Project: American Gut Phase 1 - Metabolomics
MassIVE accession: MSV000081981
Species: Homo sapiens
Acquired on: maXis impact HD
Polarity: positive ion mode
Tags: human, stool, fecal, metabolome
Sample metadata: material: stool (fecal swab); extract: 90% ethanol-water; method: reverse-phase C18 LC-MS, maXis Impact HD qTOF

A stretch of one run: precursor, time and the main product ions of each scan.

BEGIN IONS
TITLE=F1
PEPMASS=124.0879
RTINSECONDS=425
84.054 32
107.059 29
124.086 999
END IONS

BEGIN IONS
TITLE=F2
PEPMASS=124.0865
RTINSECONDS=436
123.051 35
123.089 99
123.115 25
124.040 100
124.087 999
END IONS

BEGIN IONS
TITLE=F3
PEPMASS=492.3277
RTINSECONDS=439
89.059 137
99.085 42
133.083 69
171.139 185
177.111 89
239.233 68
283.263 999
284.264 357
298.222 42
421.250 37
END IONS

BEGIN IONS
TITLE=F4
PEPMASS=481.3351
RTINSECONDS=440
80.054 26
89.059 157
95.085 28
133.086 171
177.113 170
283.263 999
284.268 239
285.273 35
353.218 26
479.331 26
END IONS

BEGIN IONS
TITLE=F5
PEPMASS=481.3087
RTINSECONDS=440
87.043 18
89.059 84
133.085 127
155.097 19
177.111 55
199.171 20
221.140 31
283.263 623
284.266 126
481.308 999
END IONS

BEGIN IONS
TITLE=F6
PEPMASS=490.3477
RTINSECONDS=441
89.059 56
133.085 105
166.088 57
177.111 73
188.102 50
210.124 43
283.263 999
284.268 217
488.301 169
488.797 78
END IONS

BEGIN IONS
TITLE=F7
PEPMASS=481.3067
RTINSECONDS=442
89.059 35
109.101 9
124.081 7
133.085 36
177.111 18
239.238 19
283.263 224
284.268 41
470.817 7
481.307 999
END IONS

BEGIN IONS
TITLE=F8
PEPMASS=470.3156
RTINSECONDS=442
85.100 66
89.059 72
95.084 39
133.088 33
166.093 86
239.240 69
283.173 35
283.263 999
284.267 177
470.316 71
END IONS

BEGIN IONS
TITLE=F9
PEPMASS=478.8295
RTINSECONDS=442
89.060 99
95.083 41
109.100 49
133.087 96
155.097 65
199.167 44
283.264 999
284.266 189
309.189 48
351.204 47
END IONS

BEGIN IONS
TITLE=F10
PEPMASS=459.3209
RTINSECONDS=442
89.059 248
117.095 29
133.085 205
134.087 30
177.113 119
239.237 59
283.263 999
284.267 182
457.269 26
457.355 40
END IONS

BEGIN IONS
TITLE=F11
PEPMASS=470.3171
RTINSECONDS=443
85.099 55
135.120 55
201.202 35
239.239 133
283.263 999
284.266 250
293.205 36
352.211 39
467.296 51
468.324 36
END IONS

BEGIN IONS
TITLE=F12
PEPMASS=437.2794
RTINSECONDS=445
98.984 557
117.089 114
125.132 95
133.087 239
165.167 95
177.118 203
239.237 178
283.261 999
434.768 95
437.285 751
END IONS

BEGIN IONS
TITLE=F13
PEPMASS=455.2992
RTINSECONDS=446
89.104 47
100.987 62
199.165 38
227.141 38
291.269 51
313.265 53
334.278 36
393.295 49
452.325 38
455.298 999
END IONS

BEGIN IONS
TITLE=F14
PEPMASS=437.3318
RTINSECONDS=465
85.101 50
98.984 999
111.119 37
189.048 80
237.139 40
242.274 45
267.176 92
275.250 35
338.136 53
419.201 38
END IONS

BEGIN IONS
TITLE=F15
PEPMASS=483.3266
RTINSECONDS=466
97.098 40
191.089 32
245.224 37
377.767 38
447.715 32
476.330 35
479.882 38
481.252 40
481.351 999
483.332 636
END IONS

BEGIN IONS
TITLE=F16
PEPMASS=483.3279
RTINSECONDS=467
200.204 99
267.164 91
284.965 83
313.274 77
381.315 86
433.201 99
480.547 86
481.209 88
481.346 999
483.327 444
END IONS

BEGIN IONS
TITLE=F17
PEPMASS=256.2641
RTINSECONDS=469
84.076 70
85.102 138
132.077 75
195.132 44
198.087 68
239.148 48
240.269 65
256.261 999
END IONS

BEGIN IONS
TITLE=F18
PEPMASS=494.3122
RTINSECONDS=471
97.100 100
117.975 106
133.087 138
171.138 379
178.167 86
227.209 100
228.197 141
240.096 86
283.263 129
494.312 999
END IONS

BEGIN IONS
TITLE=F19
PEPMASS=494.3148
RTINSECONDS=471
89.059 134
133.083 106
177.109 102
227.200 118
297.276 174
298.280 85
311.292 787
312.297 166
313.305 82
494.313 999
END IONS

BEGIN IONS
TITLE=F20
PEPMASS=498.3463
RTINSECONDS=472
87.043 73
89.058 130
133.086 246
177.113 57
311.295 999
312.298 274
495.327 155
495.830 120
496.327 93
498.352 96
END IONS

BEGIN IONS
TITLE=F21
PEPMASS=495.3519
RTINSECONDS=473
89.059 171
95.086 30
133.086 240
155.099 42
175.098 30
177.112 97
221.140 75
311.295 999
312.298 278
327.203 25
END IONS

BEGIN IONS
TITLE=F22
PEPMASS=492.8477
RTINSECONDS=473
87.045 29
89.060 197
133.086 178
155.101 46
177.111 97
221.140 48
297.277 32
311.295 999
312.298 212
313.296 20
END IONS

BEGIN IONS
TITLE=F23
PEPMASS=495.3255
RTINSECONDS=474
87.042 21
89.059 151
133.085 164
155.099 23
177.111 99
221.137 33
267.273 16
311.294 690
312.297 200
495.323 999
END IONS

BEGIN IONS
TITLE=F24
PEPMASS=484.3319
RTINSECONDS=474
89.058 156
109.100 33
133.087 36
177.111 59
221.140 52
267.270 60
311.294 999
312.297 330
481.285 50
482.351 39
END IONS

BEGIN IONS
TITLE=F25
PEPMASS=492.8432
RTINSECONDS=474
89.059 81
133.086 196
155.100 22
177.113 80
199.124 38
265.171 23
309.186 25
311.294 999
312.299 179
484.330 22
END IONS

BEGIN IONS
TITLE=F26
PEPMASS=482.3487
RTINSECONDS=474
89.059 93
109.097 29
117.089 30
133.086 33
267.266 32
268.270 36
311.296 999
312.297 107
463.402 28
480.309 43
END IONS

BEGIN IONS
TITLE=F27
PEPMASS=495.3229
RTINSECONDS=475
87.044 12
89.059 84
107.070 14
133.085 75
177.112 44
267.270 13
311.296 297
312.298 57
441.268 11
495.323 999
END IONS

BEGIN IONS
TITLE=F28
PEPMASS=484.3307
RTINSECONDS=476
89.058 73
95.086 39
173.158 42
177.115 44
188.104 41
267.268 54
268.268 33
311.295 999
312.298 265
481.346 58
END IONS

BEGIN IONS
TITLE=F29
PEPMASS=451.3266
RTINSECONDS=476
80.048 53
87.041 52
89.059 287
133.084 308
171.133 64
177.114 184
221.135 96
267.264 61
311.295 999
312.295 103
END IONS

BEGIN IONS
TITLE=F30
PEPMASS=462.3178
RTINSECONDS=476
83.084 101
89.058 109
95.088 109
133.084 256
239.151 140
267.264 141
283.269 66
311.295 999
312.302 106
313.300 68
END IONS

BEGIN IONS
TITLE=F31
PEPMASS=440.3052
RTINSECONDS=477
85.100 133
89.060 171
90.066 138
95.083 233
134.085 281
176.998 157
311.294 999
312.295 357
437.257 133
438.516 233
END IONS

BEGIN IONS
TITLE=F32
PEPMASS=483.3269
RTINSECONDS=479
85.103 72
90.056 70
177.109 124
209.159 78
243.187 132
311.299 132
480.567 70
481.258 83
481.341 83
483.334 999
END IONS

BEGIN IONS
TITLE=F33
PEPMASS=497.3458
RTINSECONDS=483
227.202 31
261.173 29
273.174 22
311.295 114
394.483 28
409.065 28
439.344 36
494.557 43
495.571 23
497.348 999
END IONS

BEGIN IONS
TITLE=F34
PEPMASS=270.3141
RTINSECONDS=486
85.100 98
270.316 999
END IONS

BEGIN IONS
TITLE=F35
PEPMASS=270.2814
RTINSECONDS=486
81.068 34
95.080 26
228.081 26
242.140 44
270.280 999
END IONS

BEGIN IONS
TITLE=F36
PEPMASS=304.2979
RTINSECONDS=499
115.076 81
140.036 54
162.894 69
262.838 60
278.131 57
284.815 54
288.238 124
304.302 999
END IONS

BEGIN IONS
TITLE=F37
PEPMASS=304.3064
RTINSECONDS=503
91.054 999
262.835 999
END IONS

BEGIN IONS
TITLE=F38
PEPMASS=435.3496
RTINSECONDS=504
98.984 999
116.994 143
130.922 46
154.114 41
196.979 37
212.999 44
228.999 57
235.172 64
267.170 126
268.173 56
END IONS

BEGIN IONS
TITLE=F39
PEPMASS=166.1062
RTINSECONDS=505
84.043 413
109.103 173
124.085 999
125.079 218
138.102 173
148.091 278
150.066 188
END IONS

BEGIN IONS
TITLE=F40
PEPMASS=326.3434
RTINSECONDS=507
123.090 66
167.046 54
193.128 81
198.185 66
207.201 62
256.267 64
269.215 64
284.291 326
286.260 50
326.344 999
END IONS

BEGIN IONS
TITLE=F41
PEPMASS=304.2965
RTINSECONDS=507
80.051 50
85.101 73
91.054 65
162.910 71
220.124 76
304.299 999
END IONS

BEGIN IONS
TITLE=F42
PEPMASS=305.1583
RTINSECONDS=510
85.101 92
164.109 119
303.095 84
305.156 999
END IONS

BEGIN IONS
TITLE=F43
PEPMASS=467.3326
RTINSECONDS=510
89.059 56
135.120 45
209.104 50
217.106 40
283.172 56
283.244 38
425.426 41
448.404 43
465.276 48
467.337 999
END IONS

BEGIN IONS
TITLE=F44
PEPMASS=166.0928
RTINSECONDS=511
124.087 999
125.082 86
148.085 200
149.097 72
151.072 61
END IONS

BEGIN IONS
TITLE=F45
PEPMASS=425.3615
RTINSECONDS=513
211.136 51
224.017 55
361.106 28
371.231 31
381.390 25
410.276 49
423.344 48
425.358 999
END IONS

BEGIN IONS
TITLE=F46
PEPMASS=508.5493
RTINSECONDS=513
156.161 44
171.089 42
175.130 38
200.101 39
255.241 58
256.263 111
270.317 35
311.292 35
506.323 40
508.545 999
END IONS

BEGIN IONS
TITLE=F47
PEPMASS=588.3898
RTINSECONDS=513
117.091 132
133.083 220
183.175 168
227.200 999
228.204 392
233.176 130
585.432 306
585.890 134
586.441 126
588.393 962
END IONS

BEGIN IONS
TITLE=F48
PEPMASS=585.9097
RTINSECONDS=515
117.091 239
173.148 236
199.168 136
210.810 185
227.199 999
228.205 350
229.207 149
233.177 209
503.310 152
585.906 700
END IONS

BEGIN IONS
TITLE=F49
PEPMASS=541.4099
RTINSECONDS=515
225.045 106
227.202 127
283.278 110
311.313 94
331.231 96
447.295 101
479.531 79
522.833 84
538.534 175
541.408 999
END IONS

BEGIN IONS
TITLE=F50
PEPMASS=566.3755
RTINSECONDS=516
133.083 72
227.200 999
228.206 116
255.232 66
283.282 60
284.271 76
309.281 78
310.314 134
563.373 128
566.370 858
END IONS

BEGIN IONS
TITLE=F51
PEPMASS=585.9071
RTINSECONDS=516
81.030 233
86.060 245
115.113 431
117.090 443
144.098 161
175.134 341
177.113 174
210.818 236
227.201 999
585.913 218
END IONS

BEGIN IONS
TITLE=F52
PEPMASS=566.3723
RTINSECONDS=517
133.088 41
175.143 48
227.201 372
228.208 69
255.234 36
257.178 48
282.280 123
283.282 64
564.394 64
566.372 999
END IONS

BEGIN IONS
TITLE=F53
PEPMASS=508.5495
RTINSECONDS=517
117.074 26
166.086 18
172.170 18
175.135 18
256.260 99
284.298 75
284.809 19
322.803 25
506.345 20
508.544 999
END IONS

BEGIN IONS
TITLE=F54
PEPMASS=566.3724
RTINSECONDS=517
215.151 21
227.197 124
228.203 65
255.231 24
279.190 20
281.293 30
282.279 54
563.890 20
564.392 31
566.373 999
END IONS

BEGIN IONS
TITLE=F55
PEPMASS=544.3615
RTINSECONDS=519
89.058 38
95.086 44
175.133 69
199.131 34
222.036 37
227.200 255
228.205 112
233.172 36
541.877 43
544.362 999
END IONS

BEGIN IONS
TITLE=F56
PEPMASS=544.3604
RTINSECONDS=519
81.029 44
117.091 93
177.110 52
199.168 31
227.206 55
273.700 32
515.382 34
541.376 46
541.529 43
544.361 999
END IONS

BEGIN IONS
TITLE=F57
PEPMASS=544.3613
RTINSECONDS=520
157.106 94
192.053 67
199.164 75
204.876 88
227.200 137
244.172 112
313.704 77
322.224 100
369.756 80
544.359 999
END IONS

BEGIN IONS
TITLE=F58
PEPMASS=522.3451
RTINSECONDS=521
101.095 101
117.091 108
141.068 135
143.105 116
171.139 139
183.179 182
220.883 101
227.199 643
288.835 97
522.348 999
END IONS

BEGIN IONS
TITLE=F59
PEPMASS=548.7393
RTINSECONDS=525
74.953 260
79.062 178
117.092 352
175.133 999
227.201 214
233.181 418
281.296 255
283.962 199
311.293 194
545.373 204
END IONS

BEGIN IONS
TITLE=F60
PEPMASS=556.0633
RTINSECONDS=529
81.029 289
101.098 144
108.085 252
115.075 159
117.090 999
146.113 159
175.133 539
186.122 211
233.173 316
554.427 190
END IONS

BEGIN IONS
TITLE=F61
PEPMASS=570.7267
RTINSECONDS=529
117.093 129
127.113 96
175.135 209
234.099 84
333.184 90
557.793 90
567.370 176
568.401 123
568.570 224
570.723 999
END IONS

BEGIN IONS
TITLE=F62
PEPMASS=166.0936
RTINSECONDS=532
84.048 53
84.066 70
124.087 880
125.070 81
125.086 51
150.064 66
166.097 999
END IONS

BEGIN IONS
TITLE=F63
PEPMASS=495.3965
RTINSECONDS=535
98.984 999
116.989 63
155.013 63
177.163 93
267.167 137
268.177 79
435.358 230
436.364 222
457.339 164
477.842 88
END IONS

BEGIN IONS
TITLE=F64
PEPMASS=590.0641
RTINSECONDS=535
117.085 155
175.135 254
233.156 245
310.313 212
332.219 188
546.394 236
587.420 160
587.501 179
587.556 419
590.062 999
END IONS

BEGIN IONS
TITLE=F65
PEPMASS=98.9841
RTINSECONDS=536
80.970 54
98.984 999
END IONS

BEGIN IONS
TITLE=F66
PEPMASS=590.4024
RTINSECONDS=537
101.097 160
117.090 304
131.074 160
154.103 151
215.148 198
244.167 195
310.308 230
587.411 186
587.555 230
590.400 999
END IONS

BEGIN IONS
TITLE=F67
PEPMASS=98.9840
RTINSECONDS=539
98.073 119
98.097 51
98.984 999
99.054 36
99.089 40
END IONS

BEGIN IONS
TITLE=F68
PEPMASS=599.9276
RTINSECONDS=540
87.044 398
168.077 424
175.130 287
227.197 999
228.206 470
255.230 575
319.217 261
557.280 340
597.443 418
599.925 405
END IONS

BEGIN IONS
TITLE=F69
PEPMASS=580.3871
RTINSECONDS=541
81.031 164
87.044 162
98.982 214
117.092 157
186.125 178
215.146 199
227.204 205
255.235 182
256.237 185
580.389 999
END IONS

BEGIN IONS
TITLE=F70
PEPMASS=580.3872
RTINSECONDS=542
81.031 50
117.089 78
175.129 56
227.205 72
247.837 74
255.232 73
282.281 77
302.210 47
310.303 50
580.389 999
END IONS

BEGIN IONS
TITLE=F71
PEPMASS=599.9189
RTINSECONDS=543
166.093 582
175.137 373
211.043 384
227.198 592
255.237 802
258.903 384
430.252 329
596.466 461
597.412 428
599.927 999
END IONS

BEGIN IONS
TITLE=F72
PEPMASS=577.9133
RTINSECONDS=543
81.032 342
101.097 300
117.091 844
186.120 267
215.149 535
227.194 615
244.166 370
255.234 999
282.279 399
575.394 506
END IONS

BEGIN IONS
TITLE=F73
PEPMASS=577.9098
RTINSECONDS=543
81.031 507
117.091 753
175.134 684
186.123 940
227.198 785
233.171 700
255.233 999
282.281 599
324.289 625
577.908 630
END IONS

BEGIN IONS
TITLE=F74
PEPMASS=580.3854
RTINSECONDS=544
117.091 94
175.136 66
186.120 62
215.148 64
255.235 75
283.275 51
295.273 46
299.303 89
578.402 77
580.388 999
END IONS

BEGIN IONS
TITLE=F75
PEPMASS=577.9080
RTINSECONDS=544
81.030 409
117.089 476
156.101 228
175.134 642
215.147 321
233.179 290
244.167 445
280.263 331
282.282 321
575.402 999
END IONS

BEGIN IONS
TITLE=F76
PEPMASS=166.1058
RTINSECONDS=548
84.043 190
93.071 64
123.080 45
124.086 999
125.073 103
139.037 56
148.086 39
150.073 64
END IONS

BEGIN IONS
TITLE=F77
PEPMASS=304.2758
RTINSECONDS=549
80.046 807
176.074 961
202.140 730
260.246 961
271.736 999
END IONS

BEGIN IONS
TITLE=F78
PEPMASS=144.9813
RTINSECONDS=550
87.011 38
102.080 46
103.048 45
103.074 29
104.043 110
121.966 999
122.966 30
129.024 37
131.962 71
144.980 204
END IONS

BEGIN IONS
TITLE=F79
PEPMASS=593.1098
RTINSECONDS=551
117.091 930
118.094 202
137.104 157
175.134 999
233.179 263
244.163 268
291.213 202
310.315 207
561.363 159
591.364 295
END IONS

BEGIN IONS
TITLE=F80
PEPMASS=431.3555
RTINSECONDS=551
98.983 999
116.994 97
151.074 63
165.056 76
165.093 62
167.071 201
413.341 55
429.285 175
429.379 51
431.353 583
END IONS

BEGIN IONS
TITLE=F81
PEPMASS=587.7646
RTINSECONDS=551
101.098 243
103.042 171
108.087 162
117.088 400
157.125 214
175.130 999
233.177 424
309.336 167
343.149 167
584.462 452
END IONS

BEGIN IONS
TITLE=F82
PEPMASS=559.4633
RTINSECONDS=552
84.048 101
124.088 405
199.167 94
227.200 999
228.208 137
255.225 106
282.279 263
283.269 142
419.388 99
515.320 131
END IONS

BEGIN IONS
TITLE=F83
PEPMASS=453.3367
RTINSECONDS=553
98.979 403
124.038 186
133.051 271
184.131 209
187.035 999
187.102 240
188.041 356
197.012 194
213.227 271
451.228 318
END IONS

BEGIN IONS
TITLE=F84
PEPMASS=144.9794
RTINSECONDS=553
104.045 71
121.966 999
123.966 24
131.961 120
132.967 26
144.981 170
END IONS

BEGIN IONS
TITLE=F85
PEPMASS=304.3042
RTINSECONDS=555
79.053 767
80.047 999
135.118 418
150.939 604
162.893 465
250.092 488
284.296 674
290.188 488
END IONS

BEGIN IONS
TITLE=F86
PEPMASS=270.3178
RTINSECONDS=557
81.067 67
85.102 39
113.061 69
148.085 39
155.149 69
195.088 59
213.117 65
230.148 87
270.314 999
END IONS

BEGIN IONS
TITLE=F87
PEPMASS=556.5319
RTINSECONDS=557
122.074 304
124.087 999
203.125 182
252.265 259
270.276 223
538.530 413
539.533 209
540.528 241
554.391 286
554.447 245
END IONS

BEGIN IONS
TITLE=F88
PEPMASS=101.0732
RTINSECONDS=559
100.077 151
101.070 999
END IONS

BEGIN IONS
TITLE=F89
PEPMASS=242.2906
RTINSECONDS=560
85.101 999
126.014 141
131.057 146
136.956 161
158.071 127
202.129 112
215.146 107
END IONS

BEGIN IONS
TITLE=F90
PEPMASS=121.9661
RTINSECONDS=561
121.105 49
121.965 999
122.070 173
122.097 238
END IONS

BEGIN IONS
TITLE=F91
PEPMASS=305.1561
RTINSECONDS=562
80.046 70
91.053 124
186.043 70
200.199 94
220.132 55
224.064 58
235.027 94
244.170 52
305.156 999
END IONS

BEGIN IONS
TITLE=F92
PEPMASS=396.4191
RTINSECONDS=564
170.042 63
187.152 77
199.073 77
199.173 103
200.206 86
313.164 63
330.671 80
339.217 72
394.401 66
396.423 999
END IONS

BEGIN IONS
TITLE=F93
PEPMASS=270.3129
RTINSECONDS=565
85.101 107
148.088 95
228.974 132
230.142 101
230.242 92
231.095 126
231.251 67
270.316 999
END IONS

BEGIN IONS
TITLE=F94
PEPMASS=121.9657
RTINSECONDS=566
121.967 999
END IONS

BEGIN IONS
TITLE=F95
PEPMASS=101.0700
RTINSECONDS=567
100.078 127
100.609 48
101.037 44
101.070 999
101.251 74
END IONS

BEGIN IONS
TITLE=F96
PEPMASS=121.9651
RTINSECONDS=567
108.063 66
121.966 999
END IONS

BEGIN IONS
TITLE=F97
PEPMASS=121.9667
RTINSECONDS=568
83.056 33
107.070 28
121.965 999
END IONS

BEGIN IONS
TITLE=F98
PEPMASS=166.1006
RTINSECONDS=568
83.061 46
97.073 37
107.047 46
107.067 54
108.037 51
116.879 56
123.057 53
124.086 999
125.071 172
138.063 56
END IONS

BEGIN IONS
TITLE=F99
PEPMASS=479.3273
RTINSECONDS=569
98.984 374
133.089 77
208.103 90
225.239 106
267.168 158
379.833 81
435.358 119
436.361 90
477.328 81
479.328 999
END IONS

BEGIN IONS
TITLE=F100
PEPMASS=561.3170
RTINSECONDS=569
124.085 133
126.075 188
264.272 188
282.278 557
310.313 348
541.505 115
544.514 133
559.380 999
559.511 493
561.319 944
END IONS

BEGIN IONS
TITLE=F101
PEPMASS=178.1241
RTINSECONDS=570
119.049 126
120.056 58
125.117 49
133.078 58
134.070 63
136.078 65
162.105 65
178.123 999
END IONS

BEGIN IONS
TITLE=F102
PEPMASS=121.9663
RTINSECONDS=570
80.942 43
121.965 999
END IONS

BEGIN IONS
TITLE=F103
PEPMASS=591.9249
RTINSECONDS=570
235.164 333
283.259 999
310.311 847
327.329 419
588.409 390
588.552 619
588.889 466
589.365 580
590.393 485
591.928 400
END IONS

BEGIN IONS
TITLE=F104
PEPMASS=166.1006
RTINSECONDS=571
83.065 52
83.085 41
84.043 158
124.087 999
125.060 54
125.097 73
133.040 57
147.090 40
148.088 52
149.070 81
END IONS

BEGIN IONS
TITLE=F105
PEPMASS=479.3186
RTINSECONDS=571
87.041 91
98.983 754
100.995 96
124.937 101
133.086 70
283.175 94
422.205 103
435.358 132
436.357 118
479.324 999
END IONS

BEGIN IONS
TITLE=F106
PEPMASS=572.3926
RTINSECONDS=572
83.088 52
87.048 56
269.253 53
435.016 86
553.413 65
569.312 76
569.442 63
569.914 76
570.422 345
572.392 999
END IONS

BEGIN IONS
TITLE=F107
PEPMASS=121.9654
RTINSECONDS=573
82.065 48
121.966 999
END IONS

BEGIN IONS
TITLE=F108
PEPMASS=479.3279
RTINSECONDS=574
95.019 93
98.983 428
124.935 145
181.102 72
254.988 59
256.303 61
312.144 67
410.706 63
476.293 74
479.323 999
END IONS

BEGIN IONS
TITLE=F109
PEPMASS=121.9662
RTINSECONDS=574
82.050 65
109.051 66
121.965 999
END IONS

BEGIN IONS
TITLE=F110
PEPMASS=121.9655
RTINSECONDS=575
121.052 67
121.966 999
122.070 188
122.096 191
END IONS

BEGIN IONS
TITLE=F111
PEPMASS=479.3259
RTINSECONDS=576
98.984 476
140.909 72
195.020 93
267.165 191
311.130 140
312.145 106
419.239 116
435.376 210
476.279 80
479.323 999
END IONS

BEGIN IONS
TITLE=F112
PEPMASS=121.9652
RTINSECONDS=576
121.965 999
122.071 68
122.099 81
END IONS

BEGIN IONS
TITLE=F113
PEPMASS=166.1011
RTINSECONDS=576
79.053 27
109.073 29
121.076 39
122.071 27
124.086 999
125.068 51
125.088 88
148.081 27
149.068 31
150.062 34
END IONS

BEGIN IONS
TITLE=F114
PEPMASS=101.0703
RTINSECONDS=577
100.077 102
100.111 44
101.071 999
101.106 64
END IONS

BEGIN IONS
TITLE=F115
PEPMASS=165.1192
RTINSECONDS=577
124.088 999
125.070 328
125.091 104
END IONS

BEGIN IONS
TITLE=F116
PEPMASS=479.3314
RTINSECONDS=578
98.984 484
187.042 128
283.179 136
308.023 83
311.146 161
312.150 75
435.343 72
436.964 86
476.290 81
479.325 999
END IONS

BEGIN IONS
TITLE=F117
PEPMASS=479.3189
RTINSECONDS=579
98.984 505
124.935 47
175.035 49
211.044 51
268.169 92
311.133 136
312.100 51
342.272 83
435.367 57
479.324 999
END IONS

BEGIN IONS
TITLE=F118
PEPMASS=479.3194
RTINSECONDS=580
98.986 41
103.074 55
124.934 38
195.117 45
223.129 38
243.947 41
311.127 54
408.954 39
477.263 42
479.322 999
END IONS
